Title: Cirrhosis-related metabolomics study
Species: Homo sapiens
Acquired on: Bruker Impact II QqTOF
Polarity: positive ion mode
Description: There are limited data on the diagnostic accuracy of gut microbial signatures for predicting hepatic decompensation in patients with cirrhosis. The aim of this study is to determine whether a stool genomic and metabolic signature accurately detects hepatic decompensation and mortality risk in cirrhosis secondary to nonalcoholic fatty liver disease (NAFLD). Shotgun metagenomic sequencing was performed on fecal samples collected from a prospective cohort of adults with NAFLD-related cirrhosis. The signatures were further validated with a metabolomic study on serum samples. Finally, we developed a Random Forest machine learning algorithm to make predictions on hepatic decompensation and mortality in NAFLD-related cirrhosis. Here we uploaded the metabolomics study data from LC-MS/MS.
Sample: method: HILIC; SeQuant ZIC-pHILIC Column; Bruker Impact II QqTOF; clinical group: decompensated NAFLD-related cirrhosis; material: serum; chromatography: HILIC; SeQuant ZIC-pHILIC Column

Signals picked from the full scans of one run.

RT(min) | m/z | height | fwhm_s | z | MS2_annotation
1.22 | 492.323 | 3.7e4 | 10 | 1 |
1.22 | 475.296 | 1.1e4 | 10 | 1 |
1.26 | 369.351 | 4.3e3 | 8 | 1 |
1.26 | 344.225 | 2.8e3 | 13 | 1 |
1.31 | 330.209 | 2.7e3 | 11 | - |
1.31 | 327.231 | 2.9e3 | 14 | - |
1.35 | 442.225 | 7.3e3 | 14 | 1 |
1.48 | 436.282 | 1.5e4 | 13 | 1 |
1.48 | 438.297 | 1.4e4 | 13 | 1 |
1.48 | 434.266 | 7.4e3 | 19 | 1 | C21H41NO6P+
1.48 | 421.271 | 3.3e3 | 13 | - |
1.48 | 419.256 | 2.8e3 | 13 | - |
1.53 | 410.266 | 4.6e4 | 15 | 1 |
1.53 | 393.240 | 1.3e4 | 15 | 1 | C19H38O6P+
1.53 | 785.473 | 3.2e3 | 11 | - |
1.53 | 422.303 | 3.1e3 | 13 | 1 |
1.53 | 802.497 | 2.7e3 | 11 | - |
1.58 | 396.286 | 2.9e3 | 11 | - |
1.72 | 223.074 | 3.9e4 | 15 | 1 |
1.72 | 428.115 | 1.6e4 | 15 | 1 |
1.72 | 633.155 | 8.4e3 | 15 | 1 |
1.72 | 838.193 | 5.4e3 | 10 | 1 |
1.72 | 411.089 | 3.4e3 | 15 | 1 |
1.72 | 206.047 | 3.2e4 | 18 | 1 |
1.82 | 680.480 | 9.7e4 | 12 | 1 |
1.82 | 663.454 | 3.4e4 | 12 | 1 | C42H64O4P+
1.87 | 393.285 | 4.1e4 | 21 | 1 |
1.87 | 587.423 | 2.1e4 | 18 | 2 |
1.87 | 536.389 | 1.9e4 | 15 | 2 |
1.87 | 507.369 | 1.5e4 | 15 | 2 |
1.87 | 565.410 | 1.5e4 | 15 | - |
1.87 | 514.376 | 1.4e4 | 15 | 2 |
1.87 | 594.430 | 1.2e4 | 15 | 2 |
1.87 | 543.396 | 1.0e4 | 15 | 2 |
1.87 | 485.355 | 1.0e4 | 15 | 2 |
1.87 | 645.463 | 9.1e3 | 18 | 2 |
1.87 | 492.363 | 8.7e3 | 12 | 2 |
1.87 | 572.418 | 8.4e3 | 15 | 2 |
1.87 | 456.335 | 7.5e3 | 15 | 2 |
1.87 | 463.341 | 7.3e3 | 15 | 2 |
1.87 | 612.518 | 7.3e3 | 18 | - |
1.87 | 521.384 | 7.0e3 | 12 | 2 |
1.87 | 595.494 | 5.5e3 | 18 | 1 |
1.87 | 614.535 | 5.3e3 | 15 | - |
1.87 | 593.478 | 4.9e3 | 18 | - |
1.87 | 577.483 | 4.9e3 | 12 | - |
1.87 | 610.502 | 4.5e3 | 18 | - |
1.87 | 575.465 | 4.3e3 | 12 | - |
1.87 | 499.369 | 3.2e3 | 9 | - |
1.87 | 441.329 | 3.2e3 | 9 | - |
1.92 | 602.428 | 3.1e4 | 18 | 2 |
1.92 | 675.475 | 3.0e4 | 18 | 2 |
1.92 | 631.449 | 2.7e4 | 15 | 2 |
1.92 | 653.462 | 2.7e4 | 15 | 2 |
1.92 | 558.402 | 2.5e4 | 18 | 2 |
1.92 | 609.436 | 2.5e4 | 18 | 2 |
1.92 | 580.415 | 2.4e4 | 18 | 2 |
1.92 | 624.442 | 2.4e4 | 18 | 2 |
1.92 | 660.471 | 2.4e4 | 15 | 2 |
1.92 | 704.496 | 2.4e4 | 21 | 2 |
1.92 | 617.434 | 2.3e4 | 18 | 2 |
1.92 | 573.407 | 2.2e4 | 18 | 2 |
1.92 | 529.381 | 2.1e4 | 18 | 2 |
1.92 | 595.421 | 2.1e4 | 18 | 2 |
1.92 | 551.394 | 2.0e4 | 18 | 2 |
1.92 | 726.508 | 1.9e4 | 18 | 2 |
1.92 | 639.449 | 1.8e4 | 18 | 2 |
1.92 | 733.515 | 1.7e4 | 18 | 2 |
1.92 | 638.457 | 1.7e4 | 18 | 2 |
1.92 | 544.388 | 1.7e4 | 18 | 2 |
1.92 | 616.445 | 1.7e4 | 15 | 2 |
1.92 | 682.985 | 1.6e4 | 15 | - |
1.92 | 711.503 | 1.5e4 | 15 | 2 |
1.92 | 566.401 | 1.4e4 | 18 | 2 |
1.92 | 689.490 | 1.4e4 | 15 | 2 |
1.92 | 522.374 | 1.3e4 | 18 | 2 |
1.92 | 500.361 | 1.2e4 | 15 | 2 |
1.92 | 718.510 | 9.6e3 | 15 | 2 |
1.92 | 376.259 | 9.4e3 | 24 | - |
1.92 | 478.348 | 9.3e3 | 18 | 2 |
1.92 | 740.523 | 8.3e3 | 18 | 2 |
1.92 | 763.036 | 7.8e3 | 18 | - |
1.92 | 317.268 | 7.1e3 | 24 | - |
1.92 | 279.231 | 6.9e3 | 30 | - |
1.92 | 623.448 | 6.6e3 | 15 | 2 |
1.92 | 908.635 | 6.3e3 | 24 | - |
1.92 | 281.247 | 5.8e3 | 24 | - |
1.92 | 696.496 | 5.4e3 | 12 | - |
1.92 | 471.339 | 4.7e3 | 21 | - |
1.92 | 304.176 | 4.7e3 | 12 | - |
1.92 | 113.059 | 4.7e3 | 27 | - |
1.92 | 996.695 | 4.2e3 | 27 | - |
1.92 | 769.541 | 4.1e3 | 21 | - |
1.92 | 493.855 | 3.9e3 | 15 | - |
1.92 | 747.526 | 3.8e3 | 24 | 2 |
1.92 | 725.511 | 3.5e3 | 15 | - |
1.92 | 299.258 | 3.2e3 | 18 | - |
1.92 | 469.387 | 3.2e3 | 33 | - |
1.92 | 534.377 | 3.1e3 | 24 | - |
1.98 | 646.454 | 2.9e4 | 21 | 2 |
